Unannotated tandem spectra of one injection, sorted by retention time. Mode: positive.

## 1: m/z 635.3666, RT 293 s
m/z	rel. int.
86.0977	117
136.0777	999
169.1356	140
181.1000	342
197.1335	106
230.1189	87
231.1742	93
275.1077	102
292.1352	316
421.1841	123

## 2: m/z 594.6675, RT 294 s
m/z	rel. int.
150.0620	999
197.1330	751
227.1072	702
230.1181	852
245.1329	513
296.2025	625
331.1668	536
342.1884	537
455.2754	506
583.3344	822

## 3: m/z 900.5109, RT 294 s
m/z	rel. int.
227.1069	450
230.1177	699
296.2018	351
331.1679	552
475.2318	845
583.3353	498
626.3632	368
707.4225	349
725.4330	999
726.4363	408

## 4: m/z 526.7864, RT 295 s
m/z	rel. int.
120.0829	999
166.0896	357
169.1002	182
199.1113	223
217.1379	451
219.1536	413
227.1071	539
245.1329	372
247.1488	283
471.2332	159

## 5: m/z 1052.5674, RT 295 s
m/z	rel. int.
227.1070	225
326.1778	309
491.2601	999
492.2632	260
570.3033	186
735.3860	904
736.3892	397
806.4243	252
887.4843	165
1052.5671	695

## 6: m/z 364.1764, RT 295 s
m/z	rel. int.
103.0560	178
120.0828	999
121.0868	88
221.0988	51
262.1297	72
284.1409	46
285.1356	62
317.1455	51
326.1513	396
326.6529	123

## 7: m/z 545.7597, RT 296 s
m/z	rel. int.
120.0817	477
335.1626	193
358.1682	367
399.6866	999
400.1879	402
413.6850	377
414.1870	235
422.6867	205
472.2231	258
545.7609	342

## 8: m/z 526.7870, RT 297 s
m/z	rel. int.
120.0830	999
166.0897	302
169.1003	207
199.1116	243
217.1375	444
219.1529	377
227.1074	445
245.1330	327
247.1498	324
326.1774	134

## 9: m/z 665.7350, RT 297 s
m/z	rel. int.
86.0985	565
136.0780	999
183.1519	429
211.1479	460
231.1752	610
249.1657	845
258.1121	662
405.2208	671
534.2703	378
622.0384	413

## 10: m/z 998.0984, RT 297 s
m/z	rel. int.
136.0792	183
249.1643	235
258.1142	332
277.1604	171
405.2215	525
441.3175	279
534.2670	502
843.4755	177
882.5123	179
998.0978	999

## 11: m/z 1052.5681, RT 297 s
m/z	rel. int.
227.1078	331
245.1245	224
326.1783	411
491.2595	999
492.2650	325
570.3033	190
735.3865	890
736.3882	374
806.4244	254
1052.5695	682

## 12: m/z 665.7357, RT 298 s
m/z	rel. int.
86.0990	465
101.0740	210
136.0781	565
183.1530	288
197.1331	216
231.1749	292
249.1659	406
258.1129	300
405.2240	275
622.0413	999

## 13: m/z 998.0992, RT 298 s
m/z	rel. int.
120.0826	818
136.0788	432
201.1268	436
245.1186	457
258.1146	502
405.2223	730
534.2663	590
875.7512	521
876.0044	573
998.0986	999

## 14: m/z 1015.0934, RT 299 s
m/z	rel. int.
120.0821	384
244.1341	310
258.1145	498
283.1500	451
311.1455	271
341.1871	353
439.2054	794
441.3155	325
568.2539	825
1015.0897	999

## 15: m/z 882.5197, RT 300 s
m/z	rel. int.
227.1076	646
230.1184	416
244.1348	540
296.2025	408
326.1790	464
457.2776	728
583.3382	596
626.3665	375
725.4340	999
726.4399	438

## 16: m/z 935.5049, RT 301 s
m/z	rel. int.
120.0833	382
129.1049	246
136.0789	266
169.1376	265
197.1320	240
216.1388	237
231.1754	246
244.1339	407
341.1896	999
342.1946	258

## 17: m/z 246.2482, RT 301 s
m/z	rel. int.
70.0667	34
88.0774	63
102.0968	55
106.0887	155
202.2208	56
228.2365	193
229.2410	39
246.2471	999

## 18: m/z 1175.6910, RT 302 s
m/z	rel. int.
231.1757	590
428.2968	575
441.3170	790
730.9691	999
731.4679	819
902.5271	684
1080.2810	719
1080.6182	697
1151.7238	971
1152.7244	582

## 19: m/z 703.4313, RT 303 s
m/z	rel. int.
86.0985	822
136.0782	999
181.1014	376
199.1850	777
227.1799	861
231.1751	863
258.1150	352
292.1353	719
421.1817	488
647.3549	455

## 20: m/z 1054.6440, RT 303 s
m/z	rel. int.
136.0787	215
199.1850	155
227.1807	298
292.1353	341
421.1805	269
441.3168	271
518.3088	234
647.3545	535
648.3571	210
1054.6442	999

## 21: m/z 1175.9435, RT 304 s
m/z	rel. int.
231.1745	660
428.2964	894
441.3160	966
730.9673	946
731.4717	865
1080.2794	870
1080.6111	756
1080.9478	627
1151.7225	999
1152.7266	674

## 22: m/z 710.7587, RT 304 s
m/z	rel. int.
86.0989	609
136.0779	999
183.1540	331
199.1844	674
227.1811	457
231.1779	461
292.1359	674
365.2036	525
421.1810	344
478.2870	326

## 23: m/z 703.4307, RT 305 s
m/z	rel. int.
86.0984	735
136.0780	999
181.1007	270
199.1837	732
227.1787	714
231.1753	579
258.1132	242
292.1367	550
421.1803	304
647.3572	369

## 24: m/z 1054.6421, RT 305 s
m/z	rel. int.
136.0786	405
199.1859	238
227.1796	416
292.1359	421
421.1812	442
441.3178	337
518.3087	264
647.3547	659
648.3555	242
1054.6434	999

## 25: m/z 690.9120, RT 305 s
m/z	rel. int.
86.0996	99
136.0782	999
137.0806	116
249.1650	556
250.1680	97
277.1611	264
288.2083	65
334.1831	278
469.2560	97
642.4443	90

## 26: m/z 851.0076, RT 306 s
m/z	rel. int.
169.1370	551
183.1534	240
211.1485	325
231.1750	576
338.1417	519
409.2166	519
437.2130	999
438.2148	244
441.3163	398
550.2982	424

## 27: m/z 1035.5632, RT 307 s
m/z	rel. int.
120.0834	227
323.1782	433
392.2015	566
395.2370	204
410.2125	365
491.2701	280
526.2828	183
640.3789	999
641.3819	304
922.4806	142

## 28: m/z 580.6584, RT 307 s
m/z	rel. int.
86.0980	873
120.0827	742
167.0843	460
169.1367	999
231.1745	406
233.1694	484
338.1415	367
424.2236	458
478.2474	300
500.2990	368

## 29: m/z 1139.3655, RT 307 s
m/z	rel. int.
231.1746	279
234.1148	621
323.1789	356
392.2020	387
410.2134	333
437.2096	492
441.3162	281
862.0001	999
862.4998	872
863.0026	464

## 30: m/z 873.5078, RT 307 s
m/z	rel. int.
86.0984	84
169.1379	84
473.2863	96
862.9830	130
863.4933	93
869.9827	799
870.4830	999
870.9857	610
871.4864	242
871.9833	96

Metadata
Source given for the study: food metagenome
Instrument: maXis
This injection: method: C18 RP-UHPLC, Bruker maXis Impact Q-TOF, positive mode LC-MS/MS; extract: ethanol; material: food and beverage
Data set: Global Foodomics dataset 3500
Repository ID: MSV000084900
